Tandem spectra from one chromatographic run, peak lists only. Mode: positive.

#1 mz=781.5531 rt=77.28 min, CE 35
mz | Abund
313.0356 | 120
334.2780 | 204
367.0901 | 80
385.3042 | 131
438.0674 | 100
445.4148 | 89
446.9557 | 141
449.6581 | 120
481.0449 | 131
503.7556 | 141
505.4530 | 110
519.4495 | 141
548.5059 | 152
552.3714 | 141
567.6821 | 110
579.1497 | 131
594.6403 | 152
618.4666 | 131
634.3906 | 162
652.4335 | 384
680.9473 | 90
699.9345 | 235
706.6393 | 183
722.6304 | 140
737.5493 | 272
763.0037 | 999
763.6108 | 355

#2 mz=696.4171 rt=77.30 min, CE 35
mz | Abund
234.1382 | 566
245.1497 | 71
300.1656 | 102
303.1458 | 71
335.1833 | 183
355.2743 | 223
356.3928 | 86
375.6594 | 78
479.5773 | 71
484.5103 | 71
487.0963 | 79
513.4520 | 145
516.8653 | 480
536.8747 | 137
543.9249 | 64
549.4767 | 85
550.3611 | 71
567.3687 | 143
581.7255 | 87
591.8157 | 101
609.8662 | 86
621.5239 | 93
631.2138 | 137
637.3365 | 93
646.4289 | 123
661.2997 | 123
678.5676 | 999
681.5817 | 78

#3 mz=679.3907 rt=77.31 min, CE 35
mz | Abund
271.0623 | 553
301.3405 | 215
306.0927 | 194
356.2508 | 214
362.1944 | 234
405.2222 | 175
451.4339 | 254
453.1398 | 294
477.4320 | 335
487.5527 | 193
505.2747 | 214
532.3661 | 573
537.5292 | 254
546.3015 | 455
560.5150 | 153
563.8190 | 140
573.5512 | 173
575.8589 | 798
581.9073 | 258
598.4946 | 278
605.4714 | 193
606.0818 | 220
607.5133 | 214
614.3783 | 334
634.5096 | 712
650.9968 | 257
660.7162 | 999
661.6445 | 505

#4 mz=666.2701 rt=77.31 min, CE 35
mz | Abund
349.0988 | 84
424.1655 | 62
591.1254 | 999
647.6392 | 41

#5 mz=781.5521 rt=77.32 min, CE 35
mz | Abund
317.3357 | 73
405.2418 | 277
413.9600 | 167
468.3112 | 130
553.1862 | 120
588.5507 | 120
610.9810 | 91
634.2607 | 177
644.6582 | 138
656.6257 | 268
663.4128 | 101
680.0770 | 101
688.3437 | 186
689.1256 | 120
695.7797 | 138
698.4920 | 93
702.5789 | 101
706.4269 | 220
713.6486 | 101
717.4324 | 91
721.7783 | 196
724.6541 | 139
763.2884 | 999
764.4084 | 505

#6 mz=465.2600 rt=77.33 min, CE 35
mz | Abund
206.1670 | 73
218.9352 | 86
227.0239 | 119
250.2859 | 106
276.1126 | 79
283.6977 | 113
293.7808 | 86
296.7134 | 132
321.1965 | 133
332.2841 | 92
353.2266 | 92
357.7134 | 185
358.3723 | 85
364.3458 | 153
366.3552 | 213
376.1855 | 72
382.8503 | 165
391.7272 | 267
392.9587 | 276
393.9102 | 113
406.2146 | 58
427.4922 | 177
433.1718 | 205
435.2420 | 101
436.9841 | 58
437.9376 | 86
447.2290 | 999
456.9442 | 337

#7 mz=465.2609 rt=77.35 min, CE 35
mz | Abund
182.0577 | 82
300.2659 | 74
302.1508 | 75
303.3622 | 74
314.6918 | 112
331.3182 | 83
336.3372 | 114
358.1265 | 135
364.7298 | 66
365.8961 | 105
377.0800 | 97
383.4052 | 106
387.2557 | 185
392.3355 | 51
400.2733 | 112
403.2815 | 97
405.1571 | 106
409.1825 | 89
417.8497 | 104
420.0060 | 89
423.3591 | 104
427.9485 | 999
433.3930 | 208
443.4560 | 149
447.2663 | 924
448.3916 | 368
456.7184 | 553
457.3882 | 297

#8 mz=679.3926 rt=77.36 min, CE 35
mz | Abund
270.8936 | 205
288.0201 | 172
296.3007 | 223
325.1062 | 140
345.1289 | 156
370.8936 | 172
425.2241 | 270
471.3723 | 471
525.2783 | 189
538.7282 | 208
541.2711 | 236
560.7542 | 189
566.1514 | 204
572.3420 | 189
595.5749 | 172
604.4423 | 189
610.9285 | 189
619.7446 | 253
635.3495 | 351
641.8189 | 406
643.1675 | 311
646.5778 | 699
648.7274 | 173
660.6066 | 483
661.4693 | 999
662.8488 | 205
664.3484 | 409

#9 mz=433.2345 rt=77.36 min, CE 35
mz | Abund
161.0100 | 64
179.0659 | 999
209.1890 | 313
210.0751 | 248
220.0309 | 40
227.0878 | 334
237.1732 | 129
238.1528 | 115
255.1043 | 555
271.1118 | 846
281.0996 | 149
328.9941 | 53
355.1542 | 123
369.4404 | 73
387.3275 | 171
388.3103 | 95
391.3797 | 56
397.3308 | 64
401.3042 | 109
405.0815 | 930
415.3258 | 394
416.2888 | 438

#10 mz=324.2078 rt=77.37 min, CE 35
mz | Abund
268.1232 | 999

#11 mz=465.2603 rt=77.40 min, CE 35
mz | Abund
213.7900 | 140
245.7993 | 249
257.2054 | 170
269.7588 | 120
275.1224 | 129
315.3278 | 150
332.0689 | 241
337.2253 | 159
349.1564 | 171
357.8121 | 354
359.4262 | 403
362.9989 | 119
364.4474 | 181
373.8082 | 135
391.6676 | 736
396.4375 | 190
403.4525 | 181
405.2697 | 120
407.0739 | 150
415.0024 | 309
428.0645 | 721
433.4022 | 484
446.5185 | 191
447.4350 | 999
448.3702 | 341
449.2292 | 141
455.8920 | 722
456.9056 | 895

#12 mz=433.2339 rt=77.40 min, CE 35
mz | Abund
179.0603 | 999
182.2026 | 43
209.1311 | 306
210.1090 | 283
227.0933 | 337
237.0400 | 330
238.2196 | 146
251.8416 | 46
253.1830 | 57
255.0868 | 685
271.1707 | 745
281.1482 | 401
298.9283 | 41
374.1660 | 41
387.3070 | 178
388.3071 | 191
401.2758 | 87
405.2635 | 862
407.8169 | 64
414.7371 | 162
415.4861 | 267
416.2521 | 614
417.7249 | 68
418.3612 | 41

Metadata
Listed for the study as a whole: Petroselinum crispum, blank sample
Mass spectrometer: LTQ-FT (Thermo Fisher Scientific)
This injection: tissue: root; cultivar: Paramount; organism: Petroselinum crispum
Study: LC-MS analysis of parsley
